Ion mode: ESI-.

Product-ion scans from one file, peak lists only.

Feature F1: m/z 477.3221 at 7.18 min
>50%: 59.0135 / 152.9959 / 409.2362 / 477.3266 | 20-50%: 459.3124

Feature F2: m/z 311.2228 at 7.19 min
>50%: 311.2229

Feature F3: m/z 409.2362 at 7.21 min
>50%: 409.2362

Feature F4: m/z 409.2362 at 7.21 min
>50%: 152.9960 / 409.2413 | 20-50%: 78.9589

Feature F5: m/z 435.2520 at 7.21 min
>50%: 435.2518

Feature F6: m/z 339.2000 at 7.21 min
>50%: 339.2005 | <5%: 183.0123

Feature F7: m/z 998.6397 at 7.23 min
>50%: 998.6398

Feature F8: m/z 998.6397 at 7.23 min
>50%: 998.6406 | 5-20%: 396.2619 / 550.3618 / 694.4890

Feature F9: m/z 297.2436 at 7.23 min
>50%: 297.2436

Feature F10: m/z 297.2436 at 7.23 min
>50%: 297.2436 | 5-20%: 251.2381

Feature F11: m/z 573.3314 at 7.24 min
>50%: 573.3318 | 5-20%: 96.9602

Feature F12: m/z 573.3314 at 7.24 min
>50%: 573.3317 | 5-20%: 96.9602

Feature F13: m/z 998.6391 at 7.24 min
>50%: 998.6405 | 5-20%: 396.2620 / 550.3605 / 694.4875

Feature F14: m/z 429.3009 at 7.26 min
>50%: 429.3009

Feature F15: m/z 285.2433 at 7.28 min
>50%: 285.2433

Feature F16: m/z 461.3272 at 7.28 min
>50%: 461.3273

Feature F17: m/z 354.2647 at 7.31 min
>50%: 354.2648

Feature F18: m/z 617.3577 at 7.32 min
>50%: 617.3581 | 5-20%: 96.9601

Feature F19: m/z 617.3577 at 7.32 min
>50%: 617.3579 | 5-20%: 96.9602

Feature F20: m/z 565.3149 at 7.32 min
>50%: 565.3150

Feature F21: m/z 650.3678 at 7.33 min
>50%: 650.3676

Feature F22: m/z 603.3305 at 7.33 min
>50%: 603.3304

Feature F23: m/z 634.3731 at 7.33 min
>50%: 634.3731

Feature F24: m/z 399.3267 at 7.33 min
>50%: 399.3268 | <5%: 397.3323

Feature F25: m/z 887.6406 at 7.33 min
>50%: 887.6409

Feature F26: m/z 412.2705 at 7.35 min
>50%: 412.2704

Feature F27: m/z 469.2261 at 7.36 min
>50%: 116.9285 / 469.2263 | 20-50%: 99.9258 / 115.9206 | 5-20%: 451.2155

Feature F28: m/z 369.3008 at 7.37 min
>50%: 369.3008

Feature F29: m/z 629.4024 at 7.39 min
>50%: 629.4023

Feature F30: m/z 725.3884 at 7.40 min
>50%: 725.3884

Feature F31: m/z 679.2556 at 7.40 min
>50%: 679.2557 | <5%: 677.2612

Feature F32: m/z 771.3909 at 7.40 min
>50%: 771.3911

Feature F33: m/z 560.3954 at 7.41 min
>50%: 560.3954

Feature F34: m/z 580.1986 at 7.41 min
>50%: 580.1985

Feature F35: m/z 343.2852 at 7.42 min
>50%: 343.2855 | 20-50%: 72.9929

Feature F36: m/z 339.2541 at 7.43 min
>50%: 295.2644 / 339.2543

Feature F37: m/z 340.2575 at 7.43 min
>50%: 339.2542 | 20-50%: 340.2576

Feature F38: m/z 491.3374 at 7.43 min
>50%: 491.3373

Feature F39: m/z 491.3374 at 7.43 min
>50%: 429.3011 / 491.3387

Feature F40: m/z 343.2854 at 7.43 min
>50%: 343.2851 | 5-20%: 72.9930

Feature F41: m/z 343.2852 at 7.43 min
>50%: 343.2853

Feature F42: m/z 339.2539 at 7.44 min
>50%: 295.2644 / 339.2542

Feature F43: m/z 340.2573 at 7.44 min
>50%: 296.2676 / 340.2574

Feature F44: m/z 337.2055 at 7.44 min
>50%: 337.2058 | 5-20%: 96.9601

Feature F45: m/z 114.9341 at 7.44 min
>50%: 113.9262 / 114.9341

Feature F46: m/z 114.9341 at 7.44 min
>50%: 114.9341 | 5-20%: 97.9314 | <5%: 99.9259

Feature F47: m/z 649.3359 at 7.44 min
>50%: 649.3361

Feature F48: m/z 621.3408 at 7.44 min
>50%: 621.3408 | 20-50%: 617.3458

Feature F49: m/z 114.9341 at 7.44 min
>50%: 114.9342 | 20-50%: 97.9315 | 5-20%: 99.9260

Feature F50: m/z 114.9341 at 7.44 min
>50%: 114.9343 | 20-50%: 97.9314

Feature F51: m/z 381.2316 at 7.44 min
>50%: 381.2317

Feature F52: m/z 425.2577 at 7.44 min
>50%: 425.2577

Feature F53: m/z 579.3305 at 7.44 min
>50%: 579.3305

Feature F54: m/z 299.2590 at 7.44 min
>50%: 59.0135 / 299.2593

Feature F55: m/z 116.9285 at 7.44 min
>50%: 116.9287 | 20-50%: 99.9259 | <5%: 100.9260

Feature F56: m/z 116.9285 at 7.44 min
>50%: 116.9287 | 20-50%: 99.9259 | <5%: 100.9259

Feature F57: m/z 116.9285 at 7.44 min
>50%: 116.9286 | 20-50%: 99.9258 | <5%: 100.9260

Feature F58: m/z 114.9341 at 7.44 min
>50%: 114.9343 | 5-20%: 97.9315 / 99.9260

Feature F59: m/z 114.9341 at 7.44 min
>50%: 114.9342 | 5-20%: 97.9315 / 99.9260

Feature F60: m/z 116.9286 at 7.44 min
>50%: 116.9288 | 5-20%: 99.9260 | <5%: 100.9264
